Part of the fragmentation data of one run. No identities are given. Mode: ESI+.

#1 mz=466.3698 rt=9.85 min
Product m/z: 107.0487; 109.1009; 137.0966; 149.0979; 150.1072; 157.1036; 159.1222; 167.1067; 173.0958; 177.0939; 195.1145; 197.1327; 199.1125; 199.1478; 221.1346; 225.1288; 229.1607; 237.1653; 239.1471; 239.1713; 253.1957; 263.1818; 271.2104; 281.1888; 282.1943; 299.2014; 300.2096; 464.3034
height: 273; 100; 73; 1000; 111; 72; 76; 69; 111; 85; 117; 159; 518; 64; 123; 158; 81; 113; 171; 98; 91; 172; 150; 620; 158; 112; 85; 84

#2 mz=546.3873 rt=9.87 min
Product m/z: 225.0775; 243.0878; 267.1760; 285.1878; 295.1713; 296.1740; 313.1820; 314.1847; 529.3513
height: 180; 44; 55; 38; 125; 31; 1000; 244; 34

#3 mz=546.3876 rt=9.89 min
Product m/z: 225.0784; 267.1766; 285.1861; 295.1705; 313.1824; 314.1860; 529.3523
height: 78; 58; 35; 132; 1000; 240; 35

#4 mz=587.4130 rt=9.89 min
Product m/z: 157.0693; 201.0941; 209.0982; 211.1132; 225.1248; 235.1257; 235.1487; 237.1324; 239.1134; 239.1406; 239.1852; 247.1544; 253.1238; 263.1393; 265.1579; 267.1770; 271.1361; 277.1604; 280.1505; 281.1403; 293.1588; 295.1718; 296.1742; 313.1820; 314.1878; 337.2060; 355.1909; 397.2234
height: 55; 86; 61; 63; 87; 61; 72; 110; 60; 71; 61; 97; 62; 136; 80; 312; 91; 96; 99; 273; 90; 1000; 182; 440; 74; 211; 92; 63

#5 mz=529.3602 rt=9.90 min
Product m/z: 171.0838; 181.1004; 183.1219; 197.1004; 207.1196; 209.0985; 211.1159; 221.1345; 225.1278; 227.1081; 239.1454; 241.1591; 249.1634; 251.1463; 253.1276; 253.1588; 265.1664; 267.1769; 269.1576; 269.1943; 277.1614; 285.1886; 295.1722; 296.1780; 313.1803; 314.1820; 315.1935; 529.3547
height: 60; 94; 58; 130; 128; 213; 62; 115; 105; 69; 152; 68; 67; 414; 62; 88; 89; 165; 70; 59; 72; 86; 396; 80; 1000; 180; 58; 527

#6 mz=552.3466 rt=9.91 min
Product m/z: 88.0786; 335.1635; 353.1743; 354.1772; 552.3394
height: 35; 96; 1000; 204; 400

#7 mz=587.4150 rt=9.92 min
Product m/z: 121.0707; 123.0782; 173.1000; 207.1181; 219.1426; 221.1283; 225.1316; 227.1106; 235.1313; 237.1281; 239.1201; 239.1449; 253.1268; 263.1394; 267.1747; 268.1823; 277.1598; 280.1611; 281.1388; 293.1570; 295.1713; 296.1774; 313.1824; 337.2024; 338.2092; 355.1863; 397.2182; 493.3304
height: 61; 56; 86; 53; 56; 53; 153; 86; 74; 53; 61; 52; 68; 152; 301; 127; 104; 52; 227; 93; 1000; 151; 529; 289; 89; 80; 76; 52

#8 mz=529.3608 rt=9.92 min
Product m/z: 157.1021; 163.1167; 171.0812; 181.1033; 193.1014; 197.1004; 207.1190; 209.0997; 211.1136; 221.1365; 223.1503; 225.1321; 235.1477; 239.1126; 239.1467; 249.1661; 251.1430; 252.1517; 253.1608; 265.1596; 267.1758; 269.1546; 277.1628; 285.1859; 295.1708; 296.1695; 313.1830; 314.1859
height: 42; 42; 56; 60; 52; 100; 65; 118; 87; 58; 51; 85; 57; 61; 86; 81; 222; 49; 69; 45; 172; 97; 85; 79; 316; 57; 1000; 171

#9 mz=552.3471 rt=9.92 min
Product m/z: 335.1646; 336.1701; 353.1750; 354.1772; 552.3391
height: 117; 42; 1000; 297; 493

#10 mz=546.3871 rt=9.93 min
Product m/z: 225.0784; 267.1768; 285.1881; 295.1712; 296.1746; 313.1823; 314.1851
height: 40; 56; 41; 135; 32; 1000; 238

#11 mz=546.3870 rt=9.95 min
Product m/z: 267.1765; 285.1867; 295.1706; 313.1821; 314.1848; 529.3534
height: 62; 40; 139; 1000; 247; 34

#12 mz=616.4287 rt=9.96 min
Product m/z: 88.0756; 295.1706; 313.1825; 353.1696; 538.3705; 551.3358
height: 1000; 68; 159; 57; 38; 109

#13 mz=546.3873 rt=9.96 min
Product m/z: 267.1758; 285.1874; 295.1707; 296.1744; 313.1822; 314.1849; 529.3522
height: 61; 43; 134; 32; 1000; 238; 37

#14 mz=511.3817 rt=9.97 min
Product m/z: 248.1298; 249.1310; 266.1409; 267.1435; 267.1783; 283.1700; 295.1727; 313.1810; 322.2023; 323.2067; 378.2624; 434.3273; 494.3469
height: 412; 57; 421; 85; 31; 45; 66; 53; 1000; 183; 51; 118; 81

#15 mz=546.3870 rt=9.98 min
Product m/z: 267.1763; 285.1856; 295.1710; 296.1717; 313.1816; 314.1841; 529.3523
height: 59; 35; 147; 30; 1000; 225; 33

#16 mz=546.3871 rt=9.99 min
Product m/z: 267.1741; 285.1867; 295.1696; 313.1808; 314.1842
height: 61; 34; 123; 1000; 217

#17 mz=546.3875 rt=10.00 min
Product m/z: 267.1736; 285.1850; 295.1699; 313.1808; 314.1830; 529.3483
height: 52; 41; 149; 1000; 235; 36

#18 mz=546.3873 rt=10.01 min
Product m/z: 225.0771; 267.1763; 285.1857; 295.1701; 313.1812; 314.1837; 529.3475
height: 32; 55; 36; 103; 1000; 223; 30

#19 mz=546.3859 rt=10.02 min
Product m/z: 225.0776; 267.1770; 285.1866; 295.1702; 313.1810; 314.1841; 315.1887; 529.3511
height: 37; 51; 30; 118; 1000; 225; 31; 37

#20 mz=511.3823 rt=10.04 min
Product m/z: 202.1226; 220.1317; 248.1301; 249.1323; 266.1400; 267.1426; 304.1920; 322.2024; 323.2052; 378.2631; 379.2690; 434.3285; 435.3329; 494.3474
height: 49; 33; 525; 90; 643; 100; 31; 1000; 205; 164; 51; 209; 56; 78

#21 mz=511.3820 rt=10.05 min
Product m/z: 202.1255; 248.1303; 249.1323; 266.1399; 267.1431; 304.1928; 322.2026; 323.2062; 378.2635; 379.2676; 434.3258; 435.3305; 494.3474
height: 37; 503; 80; 675; 111; 41; 1000; 210; 174; 36; 210; 70; 56

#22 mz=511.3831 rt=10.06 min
Product m/z: 202.1254; 248.1300; 249.1342; 266.1406; 267.1435; 304.1921; 322.2025; 323.2054; 378.2636; 434.3260; 435.3309; 494.3459; 511.3787
height: 41; 458; 62; 701; 119; 40; 1000; 205; 185; 235; 80; 78; 52

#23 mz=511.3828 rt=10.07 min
Product m/z: 202.1257; 220.1352; 248.1297; 249.1312; 266.1410; 267.1430; 304.1917; 322.2025; 323.2049; 378.2655; 379.2688; 434.3265; 435.3301; 494.3492
height: 32; 40; 518; 77; 764; 105; 46; 1000; 210; 210; 51; 271; 63; 90

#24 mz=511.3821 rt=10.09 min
Product m/z: 202.1270; 248.1304; 249.1345; 266.1407; 267.1434; 304.1938; 322.2025; 323.2080; 324.2086; 378.2647; 379.2685; 434.3271; 435.3266; 494.3490
height: 31; 514; 66; 727; 135; 43; 1000; 205; 31; 223; 39; 269; 90; 72

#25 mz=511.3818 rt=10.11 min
Product m/z: 202.1234; 220.1336; 248.1308; 249.1355; 266.1408; 267.1433; 304.1917; 322.2033; 323.2065; 324.2092; 378.2649; 379.2670; 434.3256; 435.3326; 494.3502; 511.3753
height: 58; 33; 474; 46; 793; 118; 48; 1000; 195; 34; 216; 50; 204; 63; 66; 54

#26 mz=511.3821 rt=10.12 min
Product m/z: 202.1269; 248.1313; 249.1364; 266.1407; 267.1441; 304.1936; 322.2031; 323.2057; 324.2130; 378.2639; 434.3271; 435.3293; 494.3468
height: 65; 373; 64; 828; 137; 55; 1000; 229; 32; 158; 200; 78; 53

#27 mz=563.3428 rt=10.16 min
Product m/z: 335.1633; 353.1739; 354.1745
height: 96; 1000; 234

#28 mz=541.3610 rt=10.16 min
Product m/z: 159.0816; 183.1173; 193.0876; 193.0914; 193.1594; 197.0988; 197.1361; 207.1191; 209.0976; 211.1128; 223.1138; 225.0824; 225.1274; 239.1424; 249.1659; 251.1442; 253.1243; 253.1606; 265.1566; 267.1759; 269.1541; 277.1594; 285.1855; 295.1723; 296.1742; 313.1815; 314.1841; 331.1938
height: 49; 44; 65; 77; 189; 72; 49; 77; 56; 58; 56; 88; 71; 65; 111; 150; 68; 69; 40; 212; 47; 138; 77; 339; 100; 1000; 149; 54

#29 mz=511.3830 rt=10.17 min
Product m/z: 202.1234; 248.1293; 266.1389; 267.1465; 304.1938; 322.2026; 323.2053; 324.2092; 434.3285
height: 33; 176; 508; 84; 47; 1000; 162; 34; 79

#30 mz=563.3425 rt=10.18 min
Product m/z: 335.1637; 353.1740; 354.1764
height: 104; 1000; 228

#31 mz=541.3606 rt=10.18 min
Product m/z: 121.0655; 159.0816; 171.0834; 175.0773; 193.0906; 193.1607; 197.1004; 197.1351; 207.1197; 209.0988; 211.1121; 223.1140; 225.1295; 227.1090; 239.1066; 239.1462; 249.1648; 251.1443; 253.1262; 267.1765; 277.1608; 285.1868; 295.1711; 296.1728; 313.1812; 314.1860; 331.1951; 541.3527
height: 53; 77; 67; 84; 63; 203; 67; 55; 97; 61; 66; 61; 111; 59; 54; 85; 125; 192; 85; 226; 123; 106; 475; 110; 1000; 221; 56; 956

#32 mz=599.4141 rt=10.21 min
Product m/z: 151.1121; 175.0761; 209.1310; 211.1165; 225.1273; 237.1299; 246.1493; 249.1648; 253.1290; 267.1744; 268.1813; 274.1438; 277.1611; 278.1653; 292.1565; 293.1570; 295.1706; 296.1763; 310.1684; 313.1820; 314.1874; 334.1695; 337.1799; 348.2210; 349.2199; 355.1921; 366.2269; 408.2390
height: 151; 53; 66; 70; 70; 110; 60; 146; 62; 347; 57; 180; 224; 55; 1000; 248; 814; 139; 92; 279; 65; 60; 149; 205; 57; 145; 143; 188

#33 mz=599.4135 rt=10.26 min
Product m/z: 95.0485; 151.1139; 159.0818; 161.0613; 175.0777; 207.1184; 211.1142; 225.1300; 237.1278; 239.1084; 249.1647; 253.1250; 267.1768; 268.1789; 274.1486; 277.1607; 278.1620; 292.1565; 293.1614; 295.1717; 296.1756; 313.1828; 314.1858; 337.1819; 348.2180; 355.1924; 356.1960; 408.2395
height: 45; 178; 56; 43; 48; 53; 72; 88; 65; 66; 94; 84; 369; 44; 44; 316; 48; 341; 106; 1000; 195; 340; 59; 185; 63; 211; 52; 45

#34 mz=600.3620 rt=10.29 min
Product m/z: 133.1024; 151.1136; 161.0619; 175.0770; 207.1198; 211.1139; 225.1295; 227.1084; 235.1141; 237.1298; 239.1098; 239.1441; 249.1673; 253.1233; 267.1764; 268.1802; 277.1609; 278.1645; 292.1573; 295.1723; 296.1747; 313.1818; 314.1857; 327.1964; 337.1824; 338.1842; 355.1923; 356.1969
height: 39; 188; 45; 46; 50; 57; 75; 45; 41; 85; 70; 47; 110; 79; 332; 54; 326; 56; 47; 1000; 207; 335; 67; 55; 187; 42; 211; 43

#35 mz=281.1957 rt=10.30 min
Product m/z: 109.1008; 143.0863; 155.0863; 157.1033; 158.1065; 169.1041; 171.0803; 181.1018; 183.1177; 193.1063; 195.1165; 197.0972; 197.1333; 207.1188; 208.1235; 209.1350; 211.1168; 211.1497; 221.1354; 223.1503; 225.1312; 225.1667; 239.1425; 248.1567; 251.1808; 253.1959; 263.1811; 281.1923
height: 108; 245; 463; 624; 70; 146; 104; 175; 344; 72; 140; 188; 361; 233; 100; 451; 90; 292; 194; 454; 137; 560; 201; 88; 138; 181; 430; 1000

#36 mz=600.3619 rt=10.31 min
Product m/z: 133.1029; 151.1136; 159.0825; 161.0614; 175.0791; 201.0954; 207.1198; 211.1142; 221.1355; 225.1296; 227.1093; 237.1292; 239.1086; 239.1810; 249.1665; 253.1253; 267.1766; 268.1806; 277.1618; 278.1623; 295.1717; 296.1751; 313.1817; 314.1854; 327.1978; 337.1821; 355.1920; 356.1959
height: 43; 183; 40; 46; 43; 40; 53; 70; 42; 77; 46; 85; 69; 43; 77; 96; 324; 60; 335; 69; 1000; 230; 297; 74; 47; 194; 227; 48

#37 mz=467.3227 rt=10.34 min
Product m/z: 95.0488; 109.1021; 133.1035; 151.1129; 152.1163; 157.1051; 171.0855; 185.0969; 197.1328; 199.1151; 200.1183; 207.1184; 209.1362; 211.1536; 225.1306; 226.1326; 229.1606; 237.1662; 239.1446; 240.1486; 253.1958; 263.1802; 271.2115; 281.1921; 282.1939; 299.2048; 339.2005; 449.3034
height: 59; 135; 65; 1000; 116; 59; 86; 60; 66; 676; 100; 85; 78; 63; 234; 73; 72; 68; 227; 56; 58; 183; 98; 788; 150; 108; 65; 71

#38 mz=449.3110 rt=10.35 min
Product m/z: 81.0326; 81.0701; 95.0509; 95.0536; 133.1030; 151.1134; 152.1163; 171.0823; 199.1157; 225.1273; 239.1465; 263.1807; 281.1911; 282.1978; 299.2018
height: 67; 30; 37; 33; 31; 1000; 86; 117; 75; 47; 69; 31; 118; 42; 64

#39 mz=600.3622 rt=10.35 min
Product m/z: 151.1135; 159.0827; 161.0617; 175.0774; 197.1347; 199.1139; 207.1201; 211.1151; 225.1299; 227.1091; 235.1142; 237.1301; 239.1083; 239.1818; 249.1669; 253.1246; 267.1766; 268.1798; 277.1624; 278.1641; 295.1717; 296.1746; 313.1820; 314.1846; 327.1980; 337.1818; 355.1924; 356.1955
height: 186; 40; 46; 42; 45; 43; 53; 79; 85; 40; 41; 84; 73; 45; 108; 81; 301; 64; 296; 65; 1000; 223; 315; 65; 55; 180; 222; 44

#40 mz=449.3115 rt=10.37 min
Product m/z: 81.0339; 95.0505; 133.1038; 151.1135; 152.1161; 171.0820; 199.1118; 225.1279; 239.1451; 281.1925; 299.2057; 339.1948; 449.3061
height: 56; 35; 40; 1000; 80; 81; 89; 58; 64; 141; 53; 39; 117

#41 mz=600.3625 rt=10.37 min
Product m/z: 133.1021; 151.1135; 161.0616; 175.0775; 201.0938; 207.1194; 211.1142; 225.1305; 227.1088; 235.1144; 237.1301; 239.1093; 239.1819; 249.1662; 253.1255; 267.1772; 268.1812; 277.1610; 278.1649; 295.1722; 296.1758; 313.1826; 314.1853; 327.1964; 337.1821; 338.1849; 355.1921; 356.1953
height: 40; 155; 46; 51; 40; 48; 55; 70; 43; 42; 85; 62; 40; 95; 71; 315; 56; 301; 60; 1000; 195; 324; 65; 50; 160; 43; 201; 46

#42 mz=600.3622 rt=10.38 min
Product m/z: 133.1019; 151.1135; 159.0822; 175.0762; 207.1194; 211.1136; 225.1305; 227.1097; 235.1135; 237.1302; 239.1089; 239.1457; 239.1803; 249.1663; 253.1241; 267.1770; 268.1812; 277.1609; 278.1646; 295.1724; 296.1753; 313.1826; 314.1849; 327.1978; 337.1820; 338.1876; 355.1932; 356.1952
height: 45; 191; 43; 42; 40; 61; 78; 46; 39; 89; 69; 43; 42; 102; 78; 286; 66; 309; 71; 1000; 211; 327; 63; 50; 177; 49; 229; 44

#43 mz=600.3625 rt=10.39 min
Product m/z: 95.0495; 151.1131; 159.0831; 175.0772; 201.0930; 207.1189; 211.1144; 225.1307; 227.1062; 237.1302; 239.1087; 239.1448; 239.1832; 249.1669; 253.1252; 267.1762; 268.1815; 277.1614; 278.1634; 295.1719; 296.1758; 313.1823; 314.1841; 327.1986; 337.1831; 338.1873; 355.1924; 356.1963
height: 47; 182; 50; 61; 40; 49; 73; 104; 44; 81; 72; 38; 47; 106; 99; 313; 46; 290; 71; 1000; 230; 308; 74; 47; 177; 45; 181; 55

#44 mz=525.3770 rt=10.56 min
Product m/z: 80.9467; 83.0218; 88.0791; 89.0623; 239.1467; 297.1851; 441.3693; 463.3538; 463.4177; 464.3565; 465.3678; 466.3671; 481.3652; 481.4424; 482.3666; 483.3729; 505.4077
height: 39; 165; 95; 33; 32; 31; 84; 1000; 97; 577; 276; 50; 292; 43; 154; 39; 31

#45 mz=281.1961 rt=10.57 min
Product m/z: 142.0775; 143.0848; 155.0864; 157.1022; 158.1117; 169.1023; 171.1185; 181.1025; 182.1083; 183.1184; 184.1248; 195.1184; 197.0994; 197.1329; 207.1173; 208.1228; 209.1329; 210.1416; 211.1477; 221.1321; 223.1506; 224.1546; 225.1271; 225.1651; 239.1432; 248.1593; 253.1939; 263.1818
height: 138; 403; 512; 867; 216; 303; 210; 303; 155; 645; 163; 359; 325; 715; 348; 246; 940; 163; 632; 343; 1000; 136; 301; 805; 295; 163; 175; 582

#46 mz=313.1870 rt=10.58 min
Product m/z: 109.0295; 109.0633; 109.0996; 119.0849; 127.0426; 135.0823; 137.1001; 145.1024; 159.0836; 161.0979; 163.1137; 167.0795; 171.0794; 183.1173; 193.1213; 197.1350; 207.1232; 219.1411; 223.1181; 225.1233; 239.1089; 239.2074; 253.1278; 267.1740; 271.1699; 277.1633; 295.1712; 297.1839
height: 433; 382; 469; 582; 527; 418; 717; 495; 400; 477; 1000; 342; 553; 699; 396; 433; 422; 622; 360; 411; 527; 546; 426; 411; 346; 356; 916; 745

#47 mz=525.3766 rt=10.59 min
Product m/z: 83.0208; 88.0756; 264.1246; 441.3701; 463.3542; 464.3567; 465.3656; 466.3622; 481.3647; 482.3652; 483.3735; 525.3710
height: 135; 112; 36; 169; 1000; 437; 179; 51; 324; 145; 32; 34

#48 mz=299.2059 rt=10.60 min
Product m/z: 137.0956; 157.1029; 159.1194; 161.1351; 169.1002; 171.0869; 171.1178; 175.1116; 177.0939; 183.1167; 185.1309; 197.1329; 199.1133; 203.1104; 203.1462; 211.1506; 215.1048; 223.1482; 225.1296; 239.1466; 241.1634; 243.1405; 253.1974; 257.1549; 263.1812; 281.1899; 282.1955; 299.2014
height: 84; 371; 115; 116; 90; 83; 128; 119; 103; 150; 80; 180; 130; 169; 208; 199; 118; 163; 313; 202; 121; 88; 100; 97; 168; 757; 131; 1000

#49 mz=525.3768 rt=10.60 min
Product m/z: 73.0384; 80.9485; 83.0204; 88.0734; 441.3734; 463.3535; 464.3587; 465.3711; 465.4172; 466.3730; 481.3650; 482.3692; 525.3770
height: 44; 43; 169; 122; 93; 1000; 518; 156; 38; 33; 302; 165; 40

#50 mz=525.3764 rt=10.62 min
Product m/z: 80.9540; 83.0215; 88.0769; 89.0567; 441.3698; 463.3534; 463.4180; 463.5533; 464.3612; 465.3643; 466.3719; 481.3639; 482.3643; 483.3400; 523.3589; 523.3873
height: 36; 171; 70; 36; 119; 1000; 59; 33; 666; 180; 52; 377; 163; 32; 50; 48

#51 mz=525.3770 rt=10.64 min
Product m/z: 83.0216; 88.0742; 441.3680; 463.3524; 464.3563; 465.3627; 466.3721; 481.3658; 482.3650; 504.3827
height: 170; 166; 115; 1000; 287; 127; 34; 240; 192; 44

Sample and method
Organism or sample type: Euphorbia myrsinites
Acquired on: Maxis II q-TOF
Preparation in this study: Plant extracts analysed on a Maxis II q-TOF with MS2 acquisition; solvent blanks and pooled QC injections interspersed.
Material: stem
Project: Various plant parts
MassIVE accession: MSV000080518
